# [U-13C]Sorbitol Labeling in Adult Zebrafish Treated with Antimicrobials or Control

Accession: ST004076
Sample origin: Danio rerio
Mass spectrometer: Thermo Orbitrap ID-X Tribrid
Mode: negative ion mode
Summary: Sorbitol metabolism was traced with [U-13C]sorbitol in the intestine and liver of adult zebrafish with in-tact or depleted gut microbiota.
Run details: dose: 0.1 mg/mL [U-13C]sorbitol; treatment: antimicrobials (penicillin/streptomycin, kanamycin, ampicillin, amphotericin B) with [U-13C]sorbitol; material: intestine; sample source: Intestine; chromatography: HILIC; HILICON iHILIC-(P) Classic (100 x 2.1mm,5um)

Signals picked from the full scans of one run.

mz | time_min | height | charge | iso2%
96.970 | 1.98 | 7.5e4 | - | -
531.268 | 1.98 | 4.7e4 | - | -
524.300 | 1.98 | 3.8e4 | - | -
180.033 | 1.98 | 2.5e4 | - | -
156.998 | 1.98 | 1.8e4 | - | -
531.255 | 1.98 | 1.6e4 | - | -
365.183 | 1.98 | 1.5e4 | - | -
130.944 | 1.98 | 1.2e4 | - | -
418.227 | 1.98 | 1.0e4 | - | -
466.293 | 1.98 | 1.0e4 | - | -
554.263 | 1.98 | 9.1e3 | - | -
411.098 | 1.98 | 8.5e3 | - | -
441.224 | 1.98 | 5.5e3 | - | -
390.159 | 1.98 | 4.9e3 | - | -
403.100 | 1.98 | 4.4e3 | - | -
217.003 | 1.98 | 5.9e4 | - | -
136.991 | 1.98 | 1.5e4 | - | -
199.097 | 1.98 | 1.4e4 | - | -
298.112 | 1.98 | 1.3e4 | - | -
362.237 | 1.98 | 1.2e4 | - | -
360.185 | 1.98 | 1.2e4 | - | -
137.024 | 1.98 | 1.1e4 | - | -
518.288 | 1.98 | 1.0e4 | - | -
201.113 | 1.98 | 9.9e3 | - | -
191.108 | 1.98 | 9.5e3 | - | -
398.190 | 1.98 | 9.3e3 | - | -
157.006 | 1.98 | 9.3e3 | - | -
169.017 | 1.98 | 8.4e3 | - | -
94.990 | 1.98 | 7.6e3 | - | -
132.868 | 1.98 | 6.2e3 | - | -
499.273 | 1.98 | 5.9e3 | - | -
105.038 | 1.98 | 5.6e3 | - | -
223.020 | 1.98 | 5.2e3 | - | -
215.092 | 1.98 | 4.1e3 | - | -
156.991 | 1.99 | 2.4e4 | - | -
382.195 | 1.99 | 1.4e4 | - | -
147.030 | 1.99 | 1.3e4 | - | -
315.607 | 1.99 | 9.8e3 | - | -
447.260 | 1.99 | 8.9e3 | - | -
524.278 | 1.99 | 8.2e3 | - | -
189.113 | 1.99 | 7.6e3 | - | -
424.201 | 1.99 | 7.2e3 | - | -
228.590 | 1.99 | 7.1e3 | - | -
186.113 | 1.99 | 5.0e3 | - | -
885.549 | 1.99 | 5.0e3 | - | -
228.080 | 2.00 | 3.3e4 | - | -
246.080 | 2.00 | 2.4e4 | - | -
261.104 | 2.00 | 1.1e4 | - | -
549.301 | 2.00 | 6.1e3 | - | -
532.350 | 2.00 | 5.9e3 | - | -
291.156 | 2.00 | 4.8e3 | - | -
228.033 | 2.00 | 6.3e4 | 1 | -
142.020 | 2.00 | 1.8e4 | - | -
156.005 | 2.00 | 1.3e4 | - | -
221.072 | 2.00 | 1.3e4 | - | -
276.628 | 2.00 | 1.0e4 | - | -
240.969 | 2.00 | 9.3e3 | - | -
300.127 | 2.00 | 9.1e3 | - | -
229.155 | 2.00 | 8.6e3 | - | -
495.260 | 2.00 | 5.9e3 | - | -
456.206 | 2.00 | 5.2e3 | - | -
475.201 | 2.00 | 4.6e3 | - | -
174.899 | 2.00 | 4.3e3 | - | -
350.164 | 2.01 | 4.1e4 | - | -
143.035 | 2.01 | 4.0e4 | - | -
397.187 | 2.01 | 3.3e4 | - | -
308.117 | 2.01 | 1.9e4 | - | -
380.175 | 2.01 | 1.7e4 | - | -
244.045 | 2.01 | 1.5e4 | - | -
267.104 | 2.01 | 1.3e4 | - | -
432.206 | 2.01 | 1.0e4 | - | -
175.097 | 2.01 | 9.3e3 | - | -
249.104 | 2.01 | 7.5e3 | - | -
298.156 | 2.01 | 5.1e3 | - | -
444.198 | 2.01 | 4.8e3 | - | -
480.309 | 2.02 | 1.2e5 | - | -
613.302 | 2.02 | 3.6e4 | 1 | -
516.280 | 2.02 | 3.3e4 | - | -
103.040 | 2.02 | 3.1e4 | - | -
389.291 | 2.02 | 2.8e4 | 1 | -
121.031 | 2.02 | 1.6e4 | - | -
318.101 | 2.02 | 1.4e4 | - | -
539.249 | 2.02 | 1.3e4 | - | -
262.111 | 2.02 | 1.1e4 | - | -
546.282 | 2.02 | 1.1e4 | - | -
374.164 | 2.02 | 8.8e3 | - | -
305.116 | 2.02 | 8.8e3 | - | -
366.195 | 2.02 | 8.1e3 | - | -
457.153 | 2.02 | 8.1e3 | - | -
531.688 | 2.02 | 8.0e3 | - | -
477.216 | 2.02 | 7.9e3 | - | -
543.262 | 2.02 | 7.9e3 | - | -
404.101 | 2.02 | 6.4e3 | - | -
531.521 | 2.02 | 6.3e3 | - | -
236.076 | 2.02 | 6.3e3 | - | -
455.230 | 2.02 | 5.8e3 | - | -
123.980 | 2.02 | 4.9e3 | - | -
394.153 | 2.02 | 3.9e3 | - | -
547.294 | 2.03 | 8.6e4 | - | -
334.095 | 2.03 | 4.2e4 | 1 | -
